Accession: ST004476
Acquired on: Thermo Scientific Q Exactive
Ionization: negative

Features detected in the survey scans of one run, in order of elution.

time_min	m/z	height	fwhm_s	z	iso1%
8.18	290.023	6.6e4	11	-	-
8.18	332.034	4.1e4	7	-	-
8.19	194.906	1.4e5	38	-	-
8.19	208.020	1.1e5	12	-	-
8.19	273.992	1.0e5	10	-	-
8.19	228.160	6.6e4	92	-	-
8.20	359.045	9.9e4	8	-	-
8.20	266.005	5.3e4	13	-	-
8.22	278.000	6.5e4	34	-	-
8.22	136.892	6.5e4	67	-	-
8.22	205.160	5.9e4	86	-	-
8.23	99.009	1.6e5	30	-	-
8.24	119.077	1.8e5	4	-	-
8.24	141.071	1.4e5	4	-	-
8.24	212.093	9.9e4	5	-	-
8.24	133.064	9.5e4	4	-	-
8.25	166.014	3.7e5	25	1	8
8.25	134.865	7.5e4	21	-	-
8.25	256.083	4.9e4	7	-	-
8.26	129.019	3.1e5	9	1	8
8.26	140.963	1.7e5	9	-	-
8.26	288.109	4.7e4	7	-	-
8.26	784.149	4.5e4	6	-	-
8.27	126.905	2.9e5	6	-	-
8.27	173.045	7.0e4	61	-	-
8.27	174.041	5.5e4	7	-	-
8.27	215.837	5.4e4	39	-	-
8.27	171.958	5.3e4	16	-	-
8.28	119.076	2.5e5	5	-	-
8.28	122.025	2.2e5	35	-	-
8.28	141.070	1.7e5	5	-	-
8.28	99.926	1.4e5	19	-	-
8.28	132.868	1.2e5	21	-	-
8.28	105.019	4.3e4	5	-	-
8.29	134.866	4.7e4	14	-	-
8.30	146.908	1.3e5	15	-	-
8.30	143.916	9.7e4	20	-	-
8.30	189.077	4.5e4	50	-	-
8.31	134.895	2.1e5	70	-	-
8.31	161.914	4.4e4	26	-	-
8.33	103.040	2.4e5	111	-	-
8.34	497.093	1.4e5	14	-	-
8.34	177.040	7.9e4	34	-	-
8.34	519.075	6.0e4	14	-	-
8.35	310.102	1.4e5	8	-	-
8.35	135.045	9.3e4	9	-	-
8.38	315.081	4.0e5	7	1	13
8.38	228.049	2.7e5	19	1	11
8.38	106.987	1.0e5	169	-	-
8.38	245.971	6.9e4	6	-	-
8.38	595.203	5.4e4	6	-	-
8.38	228.036	5.2e4	18	-	-
8.38	617.186	4.7e4	8	-	-
8.39	209.041	2.7e5	8	-	-
8.39	475.111	2.2e5	12	1	16
8.39	337.063	1.6e5	17	1	15
8.39	293.099	1.4e5	6	-	-
8.39	147.043	8.5e4	9	-	-
8.39	191.020	7.9e4	21	-	-
8.39	175.061	7.5e4	28	-	-
8.40	182.009	6.2e4	8	-	-
8.40	150.921	5.9e4	15	-	-
8.41	159.030	6.8e4	24	-	-
8.41	104.007	5.9e4	26	-	-
8.43	173.057	3.4e5	7	-	-
8.43	118.993	2.8e5	12	-	-
8.43	132.965	2.7e5	4	-	-
8.43	305.903	1.2e5	4	-	-
8.43	107.994	9.5e4	123	-	-
8.43	105.954	7.7e4	15	-	-
8.43	105.019	5.4e4	9	-	-
8.43	664.117	4.8e4	7	-	-
8.45	288.109	1.0e5	5	-	-
8.45	106.024	7.9e4	24	-	-
8.45	262.093	7.6e4	4	-	-
8.46	87.009	3.1e5	117	-	-
8.46	140.964	1.5e5	11	-	-
8.46	305.045	1.2e5	12	-	-
8.46	105.955	7.3e4	11	-	-
8.46	106.025	7.3e4	10	-	-
8.47	118.994	2.2e5	9	-	-
8.47	307.075	1.7e5	10	-	-
8.47	228.099	5.7e4	12	-	-
8.47	964.207	4.2e4	9	-	-
8.48	119.077	2.7e5	8	-	-
8.48	369.072	2.0e5	13	-	-
8.48	141.071	1.5e5	10	-	-
8.48	329.062	1.4e5	26	-	-
8.48	288.066	7.3e4	8	-	-
8.48	361.996	5.0e4	9	-	-
8.49	71.013	4.0e5	12	-	-
8.49	920.243	7.3e4	5	1	34
8.49	344.032	6.4e4	16	-	-
8.49	254.078	6.3e4	8	-	-
8.49	942.225	5.6e4	6	1	45
8.49	143.046	4.9e4	8	-	-
8.50	279.035	2.0e5	10	-	-
8.50	307.074	1.5e5	12	-	-
8.51	635.142	3.2e5	12	1	25
8.51	118.993	2.7e5	11	-	-
8.51	321.087	2.5e5	21	-	-
8.51	304.061	1.9e5	15	-	-
8.51	305.903	1.6e5	3	-	-
8.51	140.963	1.5e5	10	-	-
8.51	314.946	8.8e4	58	-	-
8.51	105.954	7.4e4	9	-	-
8.51	99.028	5.6e4	14	-	-
8.51	278.038	5.3e4	9	-	-
8.52	236.988	4.4e5	13	1	5
8.52	72.993	2.1e5	21	-	-
8.52	306.248	1.4e5	8	-	-
8.52	235.991	1.1e5	14	-	-
8.52	657.124	1.1e5	15	1	24
8.52	404.044	8.1e4	13	-	-
8.52	330.054	6.1e4	12	-	-
8.52	105.019	5.1e4	27	-	-
8.52	388.067	4.6e4	18	-	-
8.54	71.013	3.4e5	8	-	-
8.55	114.936	3.8e5	4	-	-
8.55	87.009	3.0e5	132	-	-
8.55	88.040	2.5e5	24	-	-
8.55	217.992	1.1e5	15	-	-
8.55	205.072	7.8e4	18	-	-
8.55	679.106	4.3e4	19	-	-
8.55	461.096	4.2e4	9	-	-
8.56	135.045	1.1e5	6	-	-
8.56	247.971	1.1e5	14	-	-
8.57	141.070	1.5e5	11	-	-
8.58	119.077	2.7e5	4	-	-
8.59	350.040	2.0e5	21	-	-
8.59	391.054	1.5e5	33	-	-
8.59	413.036	1.1e5	17	-	-
8.59	95.952	6.2e4	19	-	-
8.60	148.906	6.5e4	31	-	-
8.60	410.062	6.3e4	22	-	-
8.60	214.033	5.1e4	18	-	-
8.60	372.022	4.6e4	20	-	-
8.61	119.077	2.4e5	2	-	-
8.61	217.007	1.1e5	17	-	-
8.62	135.045	9.7e4	5	-	-
8.63	133.063	1.7e5	4	-	-
8.65	129.056	3.7e5	265	-	-
8.65	111.947	1.1e5	38	-	-
8.65	182.043	8.8e4	7	-	-
8.65	142.051	5.3e4	31	-	-
8.66	236.015	6.0e4	20	-	-
8.66	432.043	5.0e4	13	-	-
8.68	127.897	4.3e5	32	-	-
8.68	126.905	2.3e5	14	-	-
8.68	262.093	7.6e4	6	-	-
8.68	154.012	5.5e4	21	-	-
8.69	118.994	2.5e5	4	-	-
8.69	140.963	1.5e5	6	-	-
8.69	135.045	9.9e4	4	-	-
8.69	278.000	8.9e4	27	-	-
8.69	105.954	7.2e4	16	-	-
8.71	119.077	2.7e5	5	-	-
8.71	118.993	2.1e5	4	-	-
8.71	141.070	1.4e5	2	-	-
8.71	133.063	7.9e4	7	-	-
8.71	106.024	7.8e4	8	-	-
8.74	119.077	2.4e5	6	-	-
8.74	283.029	8.7e4	23	-	-
8.74	105.955	7.0e4	5	-	-
8.74	249.956	4.1e4	16	-	-
8.76	386.033	4.1e4	6	-	-
8.77	126.905	2.5e5	5	-	-
8.77	181.009	2.0e5	26	-	-
8.77	203.023	2.0e5	65	-	-
8.77	202.026	1.9e5	61	-	-
8.77	204.970	1.1e5	17	-	-
8.77	145.971	5.5e4	15	-	-
8.78	174.992	1.2e5	63	-	-
8.78	132.966	5.0e4	5	-	-
8.79	162.960	1.3e5	15	-	-
8.79	135.045	9.8e4	5	-	-
8.79	207.945	6.4e4	15	-	-
8.81	143.991	2.4e5	25	-	-
8.81	140.963	1.3e5	12	-	-
8.81	101.981	7.7e4	17	-	-
8.82	188.939	6.0e4	15	-	-
8.83	246.981	7.2e4	18	-	-
8.83	258.038	5.5e4	8	-	-
8.83	178.973	5.2e4	14	-	-
8.84	154.062	4.1e5	108	-	-
8.84	175.036	5.8e4	6	-	-
8.84	159.015	5.2e4	42	-	-
8.85	228.932	5.2e4	14	-	-
8.85	90.971	4.6e4	30	-	-
8.86	326.097	7.9e4	8	-	-
8.87	118.994	2.5e5	13	-	-
8.87	270.003	1.8e5	78	-	-
8.87	132.982	5.8e4	26	-	-
8.88	403.555	2.0e5	7	2	28
8.88	141.071	1.3e5	12	-	-
8.88	202.029	1.0e5	54	-	-
8.88	106.025	7.3e4	16	-	-
8.89	105.955	6.8e4	7	-	-
8.92	96.991	8.5e4	4	-	-
8.93	203.919	6.9e4	14	-	-
